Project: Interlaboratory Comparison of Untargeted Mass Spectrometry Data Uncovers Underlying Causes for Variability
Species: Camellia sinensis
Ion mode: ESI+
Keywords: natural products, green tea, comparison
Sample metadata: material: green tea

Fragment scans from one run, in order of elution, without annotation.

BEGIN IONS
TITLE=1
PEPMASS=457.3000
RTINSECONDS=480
55.0540 30
71.0490 50
83.0859 276
101.0599 120
101.0980 33
111.0448 383
112.0483 30
129.0556 873
130.0586 74
141.0915 146
147.0660 143
147.1170 47
175.1106 46
193.1243 82
211.1337 999
212.1372 140
229.1442 795
230.1486 117
247.1549 42
311.2217 59
321.1704 36
329.2336 148
330.2347 28
339.1805 184
340.1823 40
357.1921 80
421.2600 66
439.2707 182
440.2719 61
END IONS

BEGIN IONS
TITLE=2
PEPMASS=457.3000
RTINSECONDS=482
55.0529 22
71.0487 39
83.0861 274
101.0614 106
101.0958 22
111.0447 322
129.0553 760
130.0592 58
139.0393 32
141.0921 131
147.0662 152
147.1171 23
175.1121 44
193.1218 102
211.1333 999
212.1360 106
229.1441 736
230.1476 90
247.1546 28
311.2204 37
321.1716 50
329.2324 95
330.2330 24
339.1820 196
357.1907 87
421.2589 62
422.2596 22
439.2692 156
439.3613 22
440.2721 52
END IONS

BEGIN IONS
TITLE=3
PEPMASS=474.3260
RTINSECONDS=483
83.0863 83
84.0893 36
101.0574 21
111.0445 117
129.0554 270
141.0906 52
147.0639 58
193.1216 26
211.1318 470
212.1352 57
229.1419 591
230.1476 51
248.1805 21
311.2221 32
321.1705 21
329.2350 123
330.2340 39
339.1830 118
340.1774 34
351.1302 425
352.1307 88
353.1198 24
357.1909 102
369.1415 27
392.1612 33
421.2572 40
439.2684 196
440.2707 74
457.2782 999
457.3304 27
458.2815 318
459.2797 70
460.2910 25
END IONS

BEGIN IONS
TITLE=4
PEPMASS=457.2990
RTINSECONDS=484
81.0695 63
83.0857 284
95.0851 112
101.0607 100
111.0452 372
129.0559 637
130.0692 73
139.0387 308
141.0928 231
147.0664 119
147.1147 72
161.0599 63
161.1344 57
163.1498 80
183.1239 66
190.1697 69
193.1234 110
211.1317 999
212.1321 66
229.1446 724
230.1541 68
247.1624 66
261.1832 64
311.2204 91
329.2250 102
329.2490 58
330.2341 94
337.2734 79
339.1777 353
357.1904 112
367.1116 58
438.3452 68
439.2738 197
439.3207 74
439.3491 56
440.2870 55
END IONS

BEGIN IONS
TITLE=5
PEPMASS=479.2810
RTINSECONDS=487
71.0854 58
83.0849 74
97.1039 89
125.0963 127
155.0112 116
171.1013 304
227.1292 193
237.2202 59
311.2580 999
315.1566 46
347.1668 47
441.2965 209
442.3011 60
447.2452 195
END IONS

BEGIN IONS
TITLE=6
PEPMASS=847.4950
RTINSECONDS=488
846.5013 20
847.4649 999
847.5441 18
END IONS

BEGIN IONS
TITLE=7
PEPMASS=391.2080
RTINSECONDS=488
149.0226 132
167.0307 29
189.0898 22
203.0708 999
204.0732 152
252.8811 23
317.1203 29
335.1231 99
335.1389 37
336.1329 34
END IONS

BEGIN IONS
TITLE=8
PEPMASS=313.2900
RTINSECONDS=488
57.0333 175
57.0705 206
69.0704 284
71.0850 629
81.0702 420
83.0871 324
85.1022 650
89.0629 209
91.0539 230
95.0708 164
95.0871 951
97.0951 126
97.1018 388
99.1156 112
103.0782 194
109.1028 518
111.1169 153
123.1188 400
136.9321 572
137.1367 149
149.0253 372
159.1147 101
179.0736 106
179.1097 112
187.1109 109
193.0885 230
216.2090 102
221.2247 101
234.9070 431
239.2190 174
239.2384 458
240.2422 360
257.2477 999
258.2516 242
268.2614 134
299.2051 164
END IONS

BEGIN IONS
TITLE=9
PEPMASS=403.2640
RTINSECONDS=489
151.1125 43
283.2628 28
343.2235 999
344.2291 215
345.2254 23
361.1931 39
362.1955 44
375.1610 36
END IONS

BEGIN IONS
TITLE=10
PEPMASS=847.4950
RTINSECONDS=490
149.1323 238
184.0635 397
184.0748 999
264.7088 341
401.0824 213
451.7307 247
498.2812 229
573.2000 235
579.2740 216
585.4282 319
586.4642 266
591.2231 441
603.4677 212
657.2105 213
685.4006 204
707.7420 222
762.0136 291
763.4384 266
811.4576 235
828.5435 257
831.4935 295
END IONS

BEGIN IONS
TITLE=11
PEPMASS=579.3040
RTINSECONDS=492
230.9926 29
249.0068 38
341.0539 24
353.2660 999
354.2693 227
355.2708 39
471.3477 22
561.2724 29
END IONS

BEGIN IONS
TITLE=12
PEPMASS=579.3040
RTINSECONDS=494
230.9937 30
249.0027 32
341.0529 33
353.2660 999
354.2692 225
355.2744 33
561.2695 25
563.3978 26
END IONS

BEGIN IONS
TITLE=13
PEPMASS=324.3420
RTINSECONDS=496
189.0877 999
END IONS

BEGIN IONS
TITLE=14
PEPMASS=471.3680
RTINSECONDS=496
95.0869 67
135.1185 50
175.1490 152
177.1643 80
189.1633 178
191.1801 251
217.1582 179
235.1699 999
236.1727 184
245.1526 70
263.1655 102
317.2123 121
407.3324 103
425.3405 132
426.3431 53
435.3268 109
453.3357 241
454.3394 85
END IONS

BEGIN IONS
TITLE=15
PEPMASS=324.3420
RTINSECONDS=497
81.0714 646
83.0849 402
85.0633 439
95.0879 646
97.1019 950
109.0966 630
123.0431 670
123.1208 500
145.1051 512
150.0602 548
182.1539 682
189.0864 584
189.1052 701
196.1093 439
211.1253 420
245.1953 414
263.1244 422
284.3120 388
285.1017 999
285.2786 396
292.2466 408
299.0864 396
307.2800 378
END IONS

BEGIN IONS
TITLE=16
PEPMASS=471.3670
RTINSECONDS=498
95.0870 77
175.1499 185
189.1649 179
191.1791 290
193.1593 66
217.1585 219
235.1701 999
236.1735 212
245.1528 73
263.1632 82
317.2120 136
407.3336 104
425.3392 129
435.3227 105
453.3359 257
454.3451 87
END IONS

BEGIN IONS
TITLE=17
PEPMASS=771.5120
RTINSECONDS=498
771.4854 999
771.5945 6
END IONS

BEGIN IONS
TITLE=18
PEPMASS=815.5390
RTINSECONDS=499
313.2760 999
659.3746 481
END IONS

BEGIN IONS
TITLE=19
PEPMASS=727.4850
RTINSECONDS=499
711.5585 999
END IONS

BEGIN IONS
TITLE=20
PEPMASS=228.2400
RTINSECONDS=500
58.0649 735
69.0671 684
85.0591 405
86.0634 405
88.0765 500
93.0706 358
97.0707 707
100.9567 563
101.0559 481
101.9647 367
105.0738 500
116.1027 695
125.0663 424
125.0972 999
135.1148 386
140.1349 358
145.1000 798
146.8981 688
147.0917 358
147.1234 565
148.1004 707
157.9724 707
161.0901 433
175.0384 358
183.1735 443
193.1668 659
203.1734 349
212.2379 688
215.1093 354
END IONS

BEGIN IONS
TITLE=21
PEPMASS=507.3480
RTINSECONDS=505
176.9923 264
195.0037 999
269.0388 97
313.2693 271
314.2698 76
353.2723 99
371.1619 389
372.1684 103
383.1090 108
385.1129 114
415.2285 192
424.1419 203
425.1502 232
426.1407 294
427.1512 134
489.2542 209
490.2668 76
END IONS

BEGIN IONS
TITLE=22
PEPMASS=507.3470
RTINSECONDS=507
133.0947 120
139.1091 114
176.9939 457
195.0047 999
313.2755 684
314.2812 119
353.2683 119
371.1634 960
372.1668 120
387.1192 146
387.1420 120
415.2196 442
416.2234 131
424.1438 684
425.1341 115
425.1510 309
426.1419 648
428.1376 155
489.2587 516
END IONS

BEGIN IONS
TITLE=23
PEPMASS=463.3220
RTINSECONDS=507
95.0859 54
109.1008 57
136.9993 58
155.0107 264
313.2747 999
383.1542 58
385.1743 72
425.3244 47
448.3245 54
449.2556 297
449.2786 155
449.3047 73
END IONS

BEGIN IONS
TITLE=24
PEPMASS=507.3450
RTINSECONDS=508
123.1157 101
171.1001 46
176.9933 277
195.0031 999
218.0601 40
253.1432 51
269.0425 67
313.2743 333
314.2800 52
353.2668 79
367.3257 59
371.1617 617
372.1801 46
383.1173 79
385.1118 132
387.1409 85
415.2243 262
416.2267 115
424.1320 77
424.1514 268
425.1480 215
426.1400 664
427.1402 167
428.1352 123
433.2303 69
442.1518 57
443.1620 48
444.1431 58
467.3153 431
468.3236 216
469.3124 52
469.3407 47
489.2592 279
490.2633 45
END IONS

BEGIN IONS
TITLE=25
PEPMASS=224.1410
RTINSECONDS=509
58.0660 24
79.0534 67
93.0706 275
100.1121 44
101.9490 28
119.0480 49
121.0659 247
122.0677 54
143.9589 23
165.0558 999
166.0573 128
END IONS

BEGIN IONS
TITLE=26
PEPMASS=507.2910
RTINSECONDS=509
123.1149 27
133.0857 28
175.1507 26
176.9924 224
195.0023 500
206.1603 44
269.0389 106
313.2730 256
314.2769 76
353.2693 74
367.3195 27
371.1638 276
372.1668 58
383.1148 23
387.1303 47
403.2879 39
404.3086 24
415.2109 65
415.2285 166
424.1458 213
425.1498 192
426.1417 269
427.1482 82
428.1455 51
433.2380 33
442.1575 34
444.1544 65
449.3068 85
467.3158 999
468.3182 422
469.3199 69
469.3419 29
470.3336 29
470.3548 26
489.2572 179
490.2622 35
END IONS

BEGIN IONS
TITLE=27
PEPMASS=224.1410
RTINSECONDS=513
58.0639 34
79.0554 115
81.0715 21
93.0707 265
94.0729 42
100.1117 50
101.9503 30
119.0482 36
121.0654 234
139.1124 20
165.0549 999
166.0556 94
END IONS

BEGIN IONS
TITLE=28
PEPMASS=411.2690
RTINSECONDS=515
175.1071 47
371.1625 999
372.1672 190
373.1594 45
END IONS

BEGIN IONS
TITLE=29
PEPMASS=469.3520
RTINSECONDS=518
189.1664 233
217.1596 431
233.1538 331
235.1691 446
317.2104 300
405.3173 219
423.3250 999
424.3253 263
451.3186 295
END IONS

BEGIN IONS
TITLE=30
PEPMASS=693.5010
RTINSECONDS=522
99.0824 137
147.1152 149
165.1236 172
184.0737 321
189.0858 180
213.1487 197
305.2415 141
311.2910 182
326.0930 160
337.1098 174
343.2068 205
371.0349 286
371.1582 999
371.1757 264
415.2711 172
499.3772 165
517.3859 361
573.0197 141
582.1136 249
597.4969 193
598.5216 205
675.4739 294
677.3845 162
677.4338 205
681.0148 180
END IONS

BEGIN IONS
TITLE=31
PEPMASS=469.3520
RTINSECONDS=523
95.0851 66
121.1022 40
141.0947 28
157.0856 29
175.1460 53
189.1638 145
191.1448 33
205.1602 56
207.1730 127
217.1580 92
219.1733 24
233.1533 77
233.1890 26
235.1694 999
236.1728 181
237.1780 26
245.1524 29
263.1631 97
286.9949 26
371.1635 31
405.3150 51
423.3258 321
424.3310 104
451.3199 176
452.3149 70
452.3450 30
455.3513 30
END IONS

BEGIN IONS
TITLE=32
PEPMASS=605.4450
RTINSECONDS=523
275.1971 32
313.2775 34
371.1607 283
372.1628 42
379.2825 999
380.2858 200
381.2855 54
483.0004 37
517.4133 67
535.4150 39
587.2878 58
589.4946 42
591.4417 122
END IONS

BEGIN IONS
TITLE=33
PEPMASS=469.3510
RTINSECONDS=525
89.0598 181
121.1005 274
133.0815 139
135.1176 136
137.1307 144
163.1133 193
173.1314 192
175.1156 137
175.1476 429
176.1523 176
177.1126 199
217.1583 153
219.1679 826
219.1824 683
220.1758 285
233.1542 171
235.1703 999
236.1708 214
237.1522 186
263.1636 196
319.1904 181
371.1631 579
407.3368 204
409.3394 198
424.3257 176
425.3439 629
426.3403 242
427.2170 529
428.2181 171
437.3326 197
451.3202 261
453.3360 318
454.3014 243
455.3494 133
END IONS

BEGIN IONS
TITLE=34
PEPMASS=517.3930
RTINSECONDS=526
81.0712 386
95.0867 871
116.0760 369
125.0965 382
150.0820 373
184.0739 390
241.1873 501
285.2263 377
313.2800 398
392.3002 427
396.1081 377
407.3360 432
433.2370 419
475.1632 387
479.3196 796
485.3194 372
498.3650 434
499.3784 937
500.3642 412
500.3867 999
END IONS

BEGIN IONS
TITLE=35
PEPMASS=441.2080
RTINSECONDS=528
69.0706 480
97.1000 348
123.1187 375
139.0404 800
149.1346 395
175.1012 305
189.1626 495
214.1419 337
233.1702 346
233.1904 337
246.2174 334
254.2448 429
301.1410 338
340.1456 530
341.0151 445
358.1469 386
367.1213 366
423.1848 417
425.3433 999
426.2245 309
END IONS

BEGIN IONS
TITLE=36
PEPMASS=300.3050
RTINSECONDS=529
62.0606 999
63.0622 92
71.0852 90
81.0705 79
83.0842 50
86.1075 60
95.0864 145
97.1005 59
105.0348 40
109.1048 117
119.0470 34
123.1149 36
123.1230 43
135.1133 35
145.1024 34
175.1645 66
177.1500 34
181.0772 40
212.2366 116
212.2506 39
233.1568 32
239.2403 88
240.2235 58
240.2379 76
245.2451 42
258.0931 40
268.2606 44
282.2780 245
283.1976 45
283.2624 810
284.2716 195
END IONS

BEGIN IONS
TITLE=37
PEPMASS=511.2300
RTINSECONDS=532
339.2844 999
339.2995 409
340.2934 317
371.1648 387
372.1654 318
END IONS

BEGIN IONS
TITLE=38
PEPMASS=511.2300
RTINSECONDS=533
155.0041 59
155.0137 72
326.2497 84
339.2886 999
340.2918 377
344.2355 54
371.1637 436
372.1703 219
373.1648 70
384.2582 61
388.4153 69
397.2724 60
450.3064 54
455.3552 85
469.3234 128
470.3336 95
471.2502 87
471.3396 76
473.3198 70
475.2792 137
495.3575 120
495.3898 55
END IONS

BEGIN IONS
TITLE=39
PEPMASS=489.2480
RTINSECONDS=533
85.1051 31
105.0705 999
106.0740 72
111.0435 30
119.0499 241
120.0546 25
133.0841 52
142.9475 29
155.0062 40
177.1175 31
203.1071 38
229.0928 31
273.2253 27
339.2919 122
353.2320 38
364.3627 44
365.1396 89
365.1695 29
365.3612 32
371.1634 191
371.1987 24
410.1315 79
473.1132 41
475.2801 90
END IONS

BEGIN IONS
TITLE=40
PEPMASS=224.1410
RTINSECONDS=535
58.0646 57
60.0814 28
79.0542 53
83.0878 23
93.0711 340
94.0732 26
95.0842 30
99.9665 20
100.1119 67
119.0501 44
121.0645 260
122.0691 37
137.9656 24
141.9372 33
165.0336 32
165.0551 999
166.0601 96
END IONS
